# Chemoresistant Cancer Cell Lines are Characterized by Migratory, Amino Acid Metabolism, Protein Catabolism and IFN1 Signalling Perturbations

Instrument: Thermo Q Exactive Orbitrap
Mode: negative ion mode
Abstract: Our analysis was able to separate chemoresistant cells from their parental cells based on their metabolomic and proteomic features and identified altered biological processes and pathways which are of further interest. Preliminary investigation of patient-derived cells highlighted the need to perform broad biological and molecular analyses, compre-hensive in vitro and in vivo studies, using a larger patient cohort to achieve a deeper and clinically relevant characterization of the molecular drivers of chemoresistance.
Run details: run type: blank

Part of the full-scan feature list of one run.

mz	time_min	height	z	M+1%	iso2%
237.864	18.57	1.2e6	-	-	-
600.728	18.57	9.6e5	-	-	-
116.959	18.58	4.5e7	-	-	-
154.915	18.58	9.3e6	-	-	-
436.773	18.58	8.5e6	1	7	-
398.817	18.58	7.6e6	-	-	-
292.827	18.58	5.8e6	-	-	-
300.859	18.58	2.3e6	-	-	-
736.641	18.58	1.1e6	-	-	-
260.905	18.60	1.0e7	1	4	-
298.861	18.60	9.9e6	-	-	-
636.685	18.60	2.2e6	-	-	-
236.861	18.61	4.2e7	-	-	-
536.729	18.61	3.8e6	1	14	-
89.024	18.61	3.6e6	-	-	-
498.773	18.61	3.2e6	1	9	37
161.952	18.61	1.4e6	-	-	-
438.771	18.63	3.4e6	-	-	-
95.985	18.64	7.9e6	-	-	-
294.825	18.64	1.7e6	-	-	-
338.815	18.67	4.0e6	1	5	11
89.024	18.67	3.3e6	-	-	-
360.861	18.67	2.9e6	-	-	-
400.815	18.67	2.5e6	-	-	-
512.683	18.67	1.4e6	-	-	-
474.728	18.69	2.1e6	-	-	-
123.902	18.75	9.6e6	-	-	-
127.897	18.76	1.6e6	-	-	-
220.887	18.85	9.0e6	1	2	13
204.913	18.85	3.4e6	-	-	-
138.941	18.85	2.9e6	-	-	-
276.853	18.85	2.5e6	-	-	-
138.860	18.85	1.2e6	-	-	-
94.980	19.18	2.0e6	-	-	-
89.024	19.21	3.2e6	-	-	-
130.087	19.31	4.7e6	-	-	-
94.980	19.45	1.9e6	-	-	-
116.071	19.46	2.1e6	-	-	-
100.985	19.65	1.3e6	-	-	-
94.980	19.66	2.0e6	-	-	-
95.985	19.71	2.0e6	-	-	-
89.024	19.72	5.3e6	-	-	-
94.980	19.85	1.9e6	-	-	-
89.024	19.88	4.3e6	-	-	-
232.763	20.00	1.3e7	-	-	-
230.766	20.00	6.9e6	-	-	-
94.980	20.00	1.9e6	-	-	-
100.985	20.00	1.3e6	-	-	-
234.761	20.01	1.0e7	-	-	-
89.024	20.17	4.2e6	-	-	-
94.980	20.17	2.0e6	-	-	-
236.759	20.20	3.3e6	-	-	-
89.024	20.21	4.4e6	-	-	-
100.985	20.21	1.5e6	-	-	-
216.795	20.21	1.5e6	-	-	-
94.980	20.38	1.9e6	-	-	-
212.800	20.42	1.8e6	-	-	-
89.024	20.43	4.6e6	-	-	-
330.662	20.43	1.5e6	-	-	-
214.798	20.45	2.5e6	-	-	-
100.985	20.45	1.5e6	-	-	-
332.659	20.63	1.6e6	-	-	-
96.969	20.90	1.1e6	-	-	-
96.969	21.05	1.2e6	-	-	-
94.980	21.07	1.6e6	-	-	-
94.980	21.13	1.7e6	-	-	-
89.024	21.57	4.5e6	-	-	-
96.969	21.65	1.8e6	-	-	-
89.024	21.84	4.3e6	-	-	-
96.969	21.88	2.2e6	-	-	-
100.985	21.98	9.9e5	-	-	-
96.969	22.07	2.2e6	-	-	-
94.980	22.18	1.6e6	-	-	-
96.969	22.26	2.4e6	-	-	-
94.980	22.39	1.6e6	-	-	-
96.969	22.55	2.3e6	-	-	-
94.980	22.75	1.5e6	-	-	-
96.969	22.94	2.0e6	-	-	-
96.969	23.38	2.0e6	-	-	-
96.969	23.51	1.8e6	-	-	-
89.024	23.61	4.1e6	-	-	-
96.969	24.22	1.7e6	-	-	-
96.969	24.35	1.6e6	-	-	-
94.980	24.37	1.3e6	-	-	-
89.024	24.63	3.6e6	-	-	-
96.969	24.78	1.6e6	-	-	-
96.969	25.02	1.5e6	-	-	-
96.969	25.60	1.0e6	-	-	-
134.865	26.99	5.7e6	-	-	-
132.868	26.99	5.4e6	-	-	-
136.863	26.99	2.0e6	-	-	-
214.832	27.00	1.0e7	1	2	38
212.834	27.00	8.1e6	1	2	-
123.902	27.00	7.4e6	1	1	71
170.833	27.00	6.6e6	-	-	-
223.798	27.00	5.6e6	1	1	55
312.730	27.00	5.3e6	1	3	80
172.830	27.00	4.8e6	-	-	-
168.836	27.00	4.4e6	-	-	-
172.958	27.00	4.2e6	-	-	-
221.800	27.00	3.4e6	-	-	-
310.733	27.00	2.6e6	-	-	-
208.934	27.00	2.4e6	-	-	-
174.828	27.00	2.2e6	-	-	-
401.663	27.00	1.8e6	1	3	102
316.726	27.00	1.6e6	-	-	-
127.897	27.00	1.2e6	-	-	-
303.765	27.02	4.7e6	1	3	60
301.767	27.02	2.9e6	1	4	-
170.997	27.02	9.9e5	-	-	-
169.834	27.04	2.6e6	-	-	-
167.836	27.04	1.9e6	-	-	-
171.831	27.04	1.3e6	-	-	-
392.697	27.07	1.7e6	-	-	-
394.695	27.07	1.6e6	-	-	-
94.980	27.08	3.3e7	-	-	-
174.947	27.08	1.7e6	-	-	-
406.901	27.08	1.7e6	1	23	-
95.980	27.08	1.7e6	1	14	-
328.924	27.10	1.8e6	-	-	-
96.977	27.10	1.2e6	-	-	-
130.931	27.11	1.9e6	-	-	-
250.947	27.11	1.9e6	-	-	-
96.969	27.13	7.2e6	-	-	-
172.970	27.13	1.9e6	-	-	-
306.076	27.14	3.8e6	1	13	-
89.024	27.14	2.8e6	-	-	-
166.054	27.16	1.2e7	1	6	-
94.993	27.16	2.5e6	-	-	-
235.170	27.19	1.8e6	-	-	-
114.936	27.22	2.5e7	1	3	51
94.993	27.22	2.4e6	-	-	-
203.868	27.27	1.5e7	1	4	91
207.865	27.27	3.0e6	-	-	-
549.305	27.27	1.1e6	1	43	-
294.799	27.28	6.0e6	1	5	46
292.801	27.28	4.3e6	1	5	-
288.156	27.28	1.6e6	-	-	-
381.733	27.28	1.2e6	-	-	-
235.121	27.28	1.1e6	-	-	-
189.131	27.30	1.1e6	-	-	-
199.170	27.31	1.9e7	1	13	1
385.730	27.31	1.4e6	-	-	-
514.329	27.36	1.7e7	1	25	5
286.238	27.36	1.1e6	-	-	-
383.732	27.37	2.0e6	1	9	-
182.009	27.37	1.3e6	-	-	-
292.191	27.39	1.1e6	-	-	-
105.936	27.40	3.2e6	-	-	-
381.202	27.42	2.0e6	1	21	-
213.186	27.42	1.8e6	1	18	-
221.154	27.42	1.3e6	1	18	-
219.863	27.42	1.3e6	-	-	-
512.344	27.42	1.2e6	-	-	-
283.264	27.43	7.7e6	1	22	3
256.236	27.43	6.3e6	1	11	-
237.124	27.43	1.3e6	1	20	-
225.160	27.45	4.7e7	1	14	1
241.217	27.45	4.8e6	1	18	-
513.328	27.46	4.4e7	-	-	-
451.328	27.46	3.8e7	1	28	5
255.232	27.48	3.4e7	-	-	-
265.147	27.49	4.7e6	-	-	-
309.173	27.49	2.4e6	1	19	25
269.248	27.49	1.9e6	1	18	-
353.199	27.49	1.8e6	-	-	-
487.305	27.51	1.9e6	-	-	-
739.496	27.54	2.9e7	1	44	11
677.495	27.54	1.5e7	1	43	11
717.483	27.54	1.5e6	-	-	-
105.936	27.60	3.3e6	-	-	-
297.243	27.63	9.8e5	-	-	-
397.225	27.65	1.1e6	-	-	-
227.201	27.66	4.1e7	1	17	-
285.799	27.66	1.8e6	-	-	-
105.936	27.68	3.7e6	-	-	-
283.801	27.68	1.4e6	-	-	-
221.862	27.68	1.1e6	-	-	-
132.868	27.75	1.6e6	-	-	-
134.865	27.75	1.6e6	-	-	-
96.935	27.80	1.1e6	-	-	-
474.627	27.92	1.3e6	-	-	-
472.629	27.92	1.3e6	-	-	-
312.730	27.92	1.2e6	-	-	-
383.697	28.01	6.1e6	-	-	-
385.695	28.01	5.0e6	1	4	43
381.699	28.01	2.8e6	-	-	-
96.935	28.13	6.5e6	-	-	-
96.935	28.21	7.5e6	-	-	-
96.935	28.61	1.3e7	-	-	-
212.861	28.61	1.4e6	-	-	-
89.024	28.65	1.3e6	-	-	-
256.800	28.76	1.6e6	-	-	-
210.863	28.78	1.6e6	-	-	-
89.024	28.82	1.2e6	-	-	-
176.868	28.85	5.1e6	-	-	-
258.798	28.88	2.1e6	-	-	-
96.935	28.94	1.6e7	-	-	-
98.934	28.94	7.9e6	-	-	-
180.864	28.94	1.2e6	-	-	-
